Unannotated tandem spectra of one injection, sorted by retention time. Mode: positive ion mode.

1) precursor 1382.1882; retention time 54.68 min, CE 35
strong (>30%): 1362.5416

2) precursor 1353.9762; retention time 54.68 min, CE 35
strong (>30%): 1239.6709

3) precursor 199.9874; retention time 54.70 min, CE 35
strong (>30%): 158.8154

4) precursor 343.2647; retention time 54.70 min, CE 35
strong (>30%): 325.2161
medium (5-30%): 314.3862
weak (<5%): 306.9156 315.3503 326.3594

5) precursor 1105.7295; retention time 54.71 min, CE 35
strong (>30%): 1003.3446 1028.0167 1083.4709 1103.2521
medium (5-30%): 1035.4393

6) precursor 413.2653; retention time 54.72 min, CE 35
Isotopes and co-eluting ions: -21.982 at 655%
strong (>30%): 301.2350 395.4671
medium (5-30%): 271.0146 297.0764 325.3485 357.0981 367.4391 369.0125 391.0620 397.2483

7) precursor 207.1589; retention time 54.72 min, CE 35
strong (>30%): 132.9833 151.0541
medium (5-30%): 89.0273 145.0379 165.9652 189.0806
weak (<5%): 106.9943 149.0758 179.0500 194.7794

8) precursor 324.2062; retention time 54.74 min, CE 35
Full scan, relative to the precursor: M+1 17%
strong (>30%): 268.2044
weak (<5%): 212.1319

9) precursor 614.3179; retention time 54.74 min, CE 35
strong (>30%): 314.0882 375.0463 558.7596 567.9504 584.3141 585.9268 587.9929 596.2027 597.2361 599.6483

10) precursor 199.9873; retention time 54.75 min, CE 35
strong (>30%): 158.8544

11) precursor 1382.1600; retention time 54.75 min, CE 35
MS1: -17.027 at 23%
strong (>30%): 1363.7915

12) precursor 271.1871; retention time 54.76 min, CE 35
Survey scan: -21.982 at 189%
strong (>30%): 253.2289
medium (5-30%): 147.0712 211.1429 229.9367 243.9161
weak (<5%): 120.8781 224.8451 235.1443 239.1451 251.2366

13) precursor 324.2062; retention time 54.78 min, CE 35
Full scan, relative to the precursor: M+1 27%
strong (>30%): 268.1724
weak (<5%): 212.0267

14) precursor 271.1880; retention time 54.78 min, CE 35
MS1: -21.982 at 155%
strong (>30%): 253.1484
medium (5-30%): 147.0673 211.1518 229.2393 230.0972
weak (<5%): 164.8242 189.0724 201.2405 213.0301 225.1047

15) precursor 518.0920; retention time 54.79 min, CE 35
strong (>30%): 351.4139 381.8248 425.1426 476.3746 481.0880 498.1028 499.4111 500.0927 501.0704 507.6901

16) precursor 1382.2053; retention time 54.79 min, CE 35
strong (>30%): 1099.5679

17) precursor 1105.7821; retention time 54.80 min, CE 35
strong (>30%): 953.4259 1070.4342
medium (5-30%): 980.8391 1066.3336 1069.5308

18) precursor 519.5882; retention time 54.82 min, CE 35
strong (>30%): 269.1969 380.0678 473.2578 473.8837 500.7762 501.4149 502.4807 510.1404
medium (5-30%): 254.2678 365.0272

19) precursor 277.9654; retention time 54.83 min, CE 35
strong (>30%): 235.2241 236.2355 237.0180
medium (5-30%): 194.0775 217.2192 231.0954 232.1755 249.8419 259.1341 260.1807

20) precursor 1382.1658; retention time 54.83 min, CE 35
strong (>30%): 1377.8867

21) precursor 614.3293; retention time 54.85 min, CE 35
strong (>30%): 595.6414 605.1491
medium (5-30%): 264.8436 405.1476 514.8057 568.0660 578.4630 591.9493 596.3531 601.9833

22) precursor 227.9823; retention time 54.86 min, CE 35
strong (>30%): 186.9142
medium (5-30%): 210.0252
weak (<5%): 199.0777 204.9941

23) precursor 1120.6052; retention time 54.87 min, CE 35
strong (>30%): 990.2095 1005.9268

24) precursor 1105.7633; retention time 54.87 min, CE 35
strong (>30%): 942.0226 1055.8499

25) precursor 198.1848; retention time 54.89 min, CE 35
strong (>30%): 69.0364 80.9963 82.9298 93.0897 95.1157 97.0479 106.9716 111.0287 121.1640 180.2142

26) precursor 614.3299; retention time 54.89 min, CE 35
strong (>30%): 334.1167 565.6310 570.9828 572.9291 579.3171 596.3176 599.0617
medium (5-30%): 550.9614 556.1535 597.4542

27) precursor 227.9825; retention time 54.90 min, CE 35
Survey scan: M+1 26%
strong (>30%): 186.9643
medium (5-30%): 210.0461

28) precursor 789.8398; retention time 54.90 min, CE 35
strong (>30%): 535.9963 609.6440 686.1520 706.6701 730.7718 757.6371 766.0865
medium (5-30%): 697.1727 755.5751 771.8008

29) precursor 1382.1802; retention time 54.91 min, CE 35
strong (>30%): 1260.9562 1267.6830
medium (5-30%): 1312.1229 1353.9987

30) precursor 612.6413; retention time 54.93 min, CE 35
strong (>30%): 564.8190 594.0092 595.3452
medium (5-30%): 191.1867 542.4606 557.3658 558.6342 567.0926 589.2653 604.0159

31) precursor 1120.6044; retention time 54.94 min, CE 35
strong (>30%): 990.0660 1102.1206 1103.6058
medium (5-30%): 779.0262 868.4769 878.5181 1062.6639

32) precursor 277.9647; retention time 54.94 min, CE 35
strong (>30%): 235.1956 236.9016
medium (5-30%): 136.1419 175.1086 219.2701 222.1179 231.1411 232.1201 242.9928 255.2599

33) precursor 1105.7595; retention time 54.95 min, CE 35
strong (>30%): 1023.2108 1053.5698 1062.8405 1077.4772
medium (5-30%): 908.1088 1096.7482

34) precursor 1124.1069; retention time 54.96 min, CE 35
strong (>30%): 779.3916 872.2604 880.2115 891.3452 991.2871 1053.1230 1087.4921 1105.9866

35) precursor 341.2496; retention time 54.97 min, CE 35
strong (>30%): 323.3673
medium (5-30%): 305.2849 322.6967
weak (<5%): 108.8461 146.8976 149.1398 175.1817 199.2160 247.2886 295.1217

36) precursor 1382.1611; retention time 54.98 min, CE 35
strong (>30%): 1317.9208 1363.5245 1364.4775

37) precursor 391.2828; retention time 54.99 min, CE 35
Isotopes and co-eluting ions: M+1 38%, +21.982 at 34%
strong (>30%): 149.0141 374.1693
medium (5-30%): 166.9652 168.1024 278.8935 280.1117 294.2009 350.9226 357.0564 383.1709

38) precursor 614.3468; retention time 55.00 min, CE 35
strong (>30%): 399.3640 524.2231 553.1569 569.7413 572.4310 586.1777 593.9907 596.1071 597.2720 605.6650

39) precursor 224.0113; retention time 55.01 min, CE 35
strong (>30%): 182.9298
medium (5-30%): 153.0910 200.8588 206.1602 207.1260 208.1180
weak (<5%): 164.9155 187.1556 205.0279 210.0572

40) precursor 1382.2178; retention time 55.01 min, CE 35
strong (>30%): 1312.5605 1317.4329 1335.5210 1337.1329
medium (5-30%): 1145.6990

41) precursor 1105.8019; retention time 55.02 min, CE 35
strong (>30%): 735.4135 918.1573 1089.1384 1089.7939 1105.7915

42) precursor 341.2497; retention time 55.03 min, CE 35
strong (>30%): 323.2994
medium (5-30%): 299.1353
weak (<5%): 187.1540 300.0272 305.3608 312.3881 324.3860

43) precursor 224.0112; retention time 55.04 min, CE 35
strong (>30%): 182.9154
medium (5-30%): 200.7672 205.0758 207.0278 208.1530
weak (<5%): 151.9491 153.0172 165.0801 177.7836 206.1828

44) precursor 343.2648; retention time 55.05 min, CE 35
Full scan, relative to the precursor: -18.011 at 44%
strong (>30%): 325.1696
medium (5-30%): 314.3859
weak (<5%): 297.0493 301.6813 315.3446

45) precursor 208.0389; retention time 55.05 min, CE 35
strong (>30%): 166.8772
medium (5-30%): 134.0965 138.0108 151.0450 152.0617 184.8834
weak (<5%): 132.9678 149.0952 189.2411 190.2179

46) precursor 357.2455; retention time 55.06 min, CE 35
strong (>30%): 339.2462
medium (5-30%): 299.2347 315.9993 321.1682
weak (<5%): 153.0362 263.3206 322.0743 333.6531 340.3998 355.0347

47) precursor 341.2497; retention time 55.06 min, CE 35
strong (>30%): 323.2262
medium (5-30%): 300.1538
weak (<5%): 161.1055 247.2117 283.1781 305.0490 324.1717

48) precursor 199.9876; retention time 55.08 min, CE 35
strong (>30%): 158.9288

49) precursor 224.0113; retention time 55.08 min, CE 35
strong (>30%): 182.9732
medium (5-30%): 151.9993 153.0894 200.8853 205.1504 207.0491 208.0888
weak (<5%): 165.0289 177.8755 206.1055

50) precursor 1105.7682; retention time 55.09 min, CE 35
strong (>30%): 1064.3984 1087.0920 1088.4403 1101.6582
medium (5-30%): 567.9082 1031.6315

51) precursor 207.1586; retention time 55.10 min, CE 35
strong (>30%): 133.0727 151.0860
medium (5-30%): 89.0346 144.9958 166.0579 179.1329 189.0835
weak (<5%): 123.0881

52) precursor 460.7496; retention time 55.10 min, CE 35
strong (>30%): 419.2340 442.4337 443.3430
medium (5-30%): 404.9352 414.3318 425.0018 431.1508 435.1806 451.3986 458.8592

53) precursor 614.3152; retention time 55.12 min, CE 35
strong (>30%): 578.6334 595.9041
medium (5-30%): 552.0489 567.2626 568.0644 569.7615 594.1770 596.9916 605.9104 609.9537

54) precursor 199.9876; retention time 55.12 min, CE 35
strong (>30%): 158.9025
weak (<5%): 96.9809 181.9717

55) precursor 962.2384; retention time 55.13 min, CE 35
strong (>30%): 801.7647 882.3438 906.3350 943.8952 944.8740 962.2476
medium (5-30%): 811.0460 830.7568 935.4211 945.8267

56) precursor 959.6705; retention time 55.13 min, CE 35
strong (>30%): 737.9249 816.1000 847.3578 873.9947 885.9003 914.5023 921.7111 941.0766 941.7756 942.4402

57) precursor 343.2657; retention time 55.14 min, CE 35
strong (>30%): 325.2980
medium (5-30%): 302.0876 307.1445 324.6653
weak (<5%): 159.0607 300.9274

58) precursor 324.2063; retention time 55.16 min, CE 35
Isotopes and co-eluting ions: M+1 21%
strong (>30%): 268.1685
weak (<5%): 212.0773

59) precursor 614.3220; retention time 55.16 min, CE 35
strong (>30%): 426.2195 586.6344 587.7033 596.3411
medium (5-30%): 471.2026 534.3030 541.0435 568.8298 572.8770 597.3567

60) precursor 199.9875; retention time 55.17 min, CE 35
strong (>30%): 158.8160

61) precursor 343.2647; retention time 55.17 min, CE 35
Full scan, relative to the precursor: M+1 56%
strong (>30%): 325.3109
medium (5-30%): 302.0899
weak (<5%): 297.1049 315.3652

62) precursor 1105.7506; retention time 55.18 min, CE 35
strong (>30%): 1087.0747 1089.5181
medium (5-30%): 1015.6106 1062.5110

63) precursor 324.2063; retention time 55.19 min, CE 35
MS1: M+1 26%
strong (>30%): 268.1813
weak (<5%): 212.1537

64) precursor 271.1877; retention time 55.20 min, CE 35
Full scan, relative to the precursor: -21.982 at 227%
strong (>30%): 253.1759
medium (5-30%): 147.0475 165.0258 229.2376 229.9199 239.2399
weak (<5%): 142.8786 175.0139 225.0364 235.2296

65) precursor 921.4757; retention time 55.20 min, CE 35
strong (>30%): 678.0195 790.1784 848.9312 903.1575 904.3591 912.2756
medium (5-30%): 766.8143 833.4440 853.5344 882.1285

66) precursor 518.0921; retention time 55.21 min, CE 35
strong (>30%): 495.1790 499.9971
medium (5-30%): 216.1739 223.0867 476.7031 482.0382 497.2221 500.9002 502.2776 509.0109

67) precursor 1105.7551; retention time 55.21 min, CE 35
strong (>30%): 1087.5732

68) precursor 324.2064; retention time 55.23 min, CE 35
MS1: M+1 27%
strong (>30%): 268.1714
weak (<5%): 212.1617

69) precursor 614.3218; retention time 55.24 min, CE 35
strong (>30%): 550.2337 555.0509 567.6151 590.9604 596.2631 597.5756 606.4069
medium (5-30%): 259.0818 481.1747 595.3099

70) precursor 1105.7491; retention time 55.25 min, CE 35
strong (>30%): 917.5520 957.0776 961.6936 965.6716 1046.7175 1087.4229 1103.3832

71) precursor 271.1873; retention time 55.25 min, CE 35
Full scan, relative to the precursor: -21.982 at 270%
strong (>30%): 253.1970
medium (5-30%): 95.0089 146.9834 196.8739 229.1899 243.1311
weak (<5%): 225.1505 229.9341 235.1842 259.2179

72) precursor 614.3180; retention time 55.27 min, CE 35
strong (>30%): 473.8421 592.9150 596.0988 597.2890 605.6909
medium (5-30%): 334.0782 500.0707 522.7913 544.4057 572.5486

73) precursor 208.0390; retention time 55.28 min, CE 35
strong (>30%): 166.8794 184.9759
medium (5-30%): 151.1018 152.0430 190.1747
weak (<5%): 89.0176 133.0484 134.0397 138.0476 145.9813

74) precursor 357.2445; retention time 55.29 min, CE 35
strong (>30%): 339.2726
medium (5-30%): 315.7831 321.3028 340.3442
weak (<5%): 202.0743 243.0537 293.0454 303.3771 328.3016 333.9122

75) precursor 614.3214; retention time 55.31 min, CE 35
strong (>30%): 572.9484 593.1368 595.9178 603.9648
medium (5-30%): 475.0582 532.7757 570.6899 577.5859 592.0522 595.2269

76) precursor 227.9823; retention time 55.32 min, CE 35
strong (>30%): 186.8703
weak (<5%): 193.0181 210.1843 211.2061 219.1335

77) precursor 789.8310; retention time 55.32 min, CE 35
strong (>30%): 736.2399 746.5004 753.9086 771.5070 772.4255
medium (5-30%): 637.7543 727.4608 741.5904 753.0573 780.8387

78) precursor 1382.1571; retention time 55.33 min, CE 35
strong (>30%): 1268.3395 1318.8701 1363.8252 1372.4327

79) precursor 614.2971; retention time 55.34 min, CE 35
strong (>30%): 485.3547 509.4255 569.7853 587.3932 595.8521 603.3571 604.5480
medium (5-30%): 567.9857 576.7949 578.0019

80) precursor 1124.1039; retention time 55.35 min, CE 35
strong (>30%): 779.2078 891.1067 904.3374 991.5188 992.4675 1105.7449 1110.0546
medium (5-30%): 678.3733 955.5682

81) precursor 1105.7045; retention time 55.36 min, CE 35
strong (>30%): 907.5654 935.7561 1015.5408 1059.7659 1061.7762
medium (5-30%): 1069.8542 1091.1627

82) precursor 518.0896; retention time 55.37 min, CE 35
strong (>30%): 500.5040
medium (5-30%): 302.2858 345.4142 375.3750 385.0720 423.4948 446.0903 477.2698 499.4672 509.1411

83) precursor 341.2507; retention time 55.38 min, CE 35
strong (>30%): 323.2222
medium (5-30%): 300.0850 305.2026
weak (<5%): 109.1112 120.9606 135.0645 147.0513 160.8039 247.2833 299.3254

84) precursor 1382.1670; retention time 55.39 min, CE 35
strong (>30%): 1199.1909 1328.4312
medium (5-30%): 1320.0027 1366.2897

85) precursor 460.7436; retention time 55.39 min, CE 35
strong (>30%): 419.1238 425.1231 442.0119 443.1060
medium (5-30%): 373.2363 397.0804 414.2039 420.0297 433.0707 451.3569

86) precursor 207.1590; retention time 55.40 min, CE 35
strong (>30%): 132.9901 145.0542 151.0385
medium (5-30%): 88.9758 166.0060 189.1337
weak (<5%): 118.8924 146.9653 186.1128 191.0574

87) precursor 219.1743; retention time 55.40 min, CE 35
strong (>30%): 203.1911
weak (<5%): 161.1936 201.0747

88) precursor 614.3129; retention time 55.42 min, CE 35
strong (>30%): 481.1589 549.4865 567.9020 578.0944 584.1450 592.2325 596.1404
medium (5-30%): 556.5555 594.0403 598.5242

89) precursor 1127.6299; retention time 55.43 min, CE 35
strong (>30%): 1108.9072 1110.6304 1121.5546 1125.9153

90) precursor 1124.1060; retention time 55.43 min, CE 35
strong (>30%): 655.1317 880.1812 891.4187 974.1853 991.3436 1065.7570 1104.1404 1105.5056
medium (5-30%): 798.3118 1068.7964

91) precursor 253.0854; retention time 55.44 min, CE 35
strong (>30%): 150.9641 197.0260 212.0388 225.1357 235.1409
medium (5-30%): 155.1331 174.9442 195.1552 207.1253 211.2661

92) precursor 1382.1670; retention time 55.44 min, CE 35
strong (>30%): 1223.3569 1260.8455 1380.6428
medium (5-30%): 1310.2180

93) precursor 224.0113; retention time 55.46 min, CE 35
strong (>30%): 183.0014
medium (5-30%): 153.1566 200.9024 206.1135 207.1701 208.0863
weak (<5%): 152.1819 165.1861 178.0476 205.1716

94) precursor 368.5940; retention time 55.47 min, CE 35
strong (>30%): 327.2858 350.3309 351.2325
medium (5-30%): 295.2300 310.2486 332.3944 340.2197 341.3106 349.6822 355.8966

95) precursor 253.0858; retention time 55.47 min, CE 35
strong (>30%): 151.0301 195.1223 212.0453 225.1987 235.1578
medium (5-30%): 176.9460 197.0537 217.1911 232.1942 244.1549

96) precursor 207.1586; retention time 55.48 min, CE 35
strong (>30%): 132.9738 145.0837 151.0770
medium (5-30%): 89.0524 165.9868 188.9628
weak (<5%): 163.1931 191.0265

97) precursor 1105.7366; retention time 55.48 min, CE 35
strong (>30%): 856.7427 958.6490 1087.5376 1101.5623

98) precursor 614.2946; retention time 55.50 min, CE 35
strong (>30%): 540.9067 596.2612 605.5727
medium (5-30%): 269.0179 428.5089 462.5475 553.3176 557.0274 577.8965 595.2270

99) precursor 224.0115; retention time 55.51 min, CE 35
strong (>30%): 182.9501
medium (5-30%): 200.8290 206.0358 207.0504 208.1441
weak (<5%): 151.8951 153.0969 165.0003 208.9549

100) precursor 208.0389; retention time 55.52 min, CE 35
strong (>30%): 166.8861
medium (5-30%): 134.0984 152.0336 185.0000 190.0119
weak (<5%): 123.0919 138.1022 146.1945 150.8445 187.1460

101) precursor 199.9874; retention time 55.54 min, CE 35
strong (>30%): 158.8533
weak (<5%): 157.8464 182.0492

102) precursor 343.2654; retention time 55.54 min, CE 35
strong (>30%): 325.2035
weak (<5%): 302.0233

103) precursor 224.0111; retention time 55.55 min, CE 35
strong (>30%): 182.9628
medium (5-30%): 165.0378 200.9334 207.1073 208.0822
weak (<5%): 151.9842 153.1429 206.1084 209.8326

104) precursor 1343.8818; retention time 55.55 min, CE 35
strong (>30%): 1116.6987 1325.5133
medium (5-30%): 1302.6323

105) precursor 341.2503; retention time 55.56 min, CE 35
strong (>30%): 323.3019
medium (5-30%): 299.9715
weak (<5%): 135.1288 247.1585 299.3054 305.2841 313.3909

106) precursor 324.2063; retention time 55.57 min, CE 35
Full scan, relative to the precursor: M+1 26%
strong (>30%): 268.1868
weak (<5%): 212.1641

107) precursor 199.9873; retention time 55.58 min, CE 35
strong (>30%): 158.8640

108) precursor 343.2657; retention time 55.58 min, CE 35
strong (>30%): 325.1798
medium (5-30%): 302.0893 307.3465 314.3455
weak (<5%): 297.2474

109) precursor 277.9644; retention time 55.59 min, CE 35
strong (>30%): 235.1104 236.9738 260.2415
medium (5-30%): 149.0814 207.1496 220.9328 231.0769 236.0419 249.0930 259.1693

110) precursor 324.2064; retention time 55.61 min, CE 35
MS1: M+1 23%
strong (>30%): 268.1874
weak (<5%): 212.1978

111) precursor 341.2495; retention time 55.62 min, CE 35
strong (>30%): 323.3863
medium (5-30%): 146.9313 322.7535
weak (<5%): 109.0187 121.0833 135.1171 149.1252 163.0838 295.0573 305.2326

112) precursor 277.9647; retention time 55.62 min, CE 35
strong (>30%): 235.1934 236.9857
medium (5-30%): 106.9385 233.0311 236.2267 242.2495 249.0680 250.0699 259.2893 260.3263

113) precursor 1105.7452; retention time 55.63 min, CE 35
strong (>30%): 1063.5374
medium (5-30%): 761.3409 971.5137 1015.7227 1069.1431 1081.9011 1087.6781

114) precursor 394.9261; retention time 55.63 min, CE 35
strong (>30%): 376.4641 377.2587
medium (5-30%): 282.7116 307.1507 337.2574 349.1749 353.0568 359.2361 371.1759 383.3393

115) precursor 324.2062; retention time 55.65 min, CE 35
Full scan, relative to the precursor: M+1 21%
strong (>30%): 268.1973
weak (<5%): 212.1716

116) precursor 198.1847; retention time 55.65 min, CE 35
strong (>30%): 69.0092 80.9859 83.0971 93.0443 94.9938 96.9579 107.0060 111.0715 121.0603 180.1285

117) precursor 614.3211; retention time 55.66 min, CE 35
strong (>30%): 533.5648 588.8823 595.4489 596.5871 611.9009
medium (5-30%): 568.1971 572.7253 576.1960 583.4271 599.3037

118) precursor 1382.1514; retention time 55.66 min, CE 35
strong (>30%): 1354.4937
medium (5-30%): 800.2058

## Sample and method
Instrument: LTQ-FT (Thermo Fisher Scientific)
Run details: a blank or control run
Data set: LC-MS analysis of parsley
Accession: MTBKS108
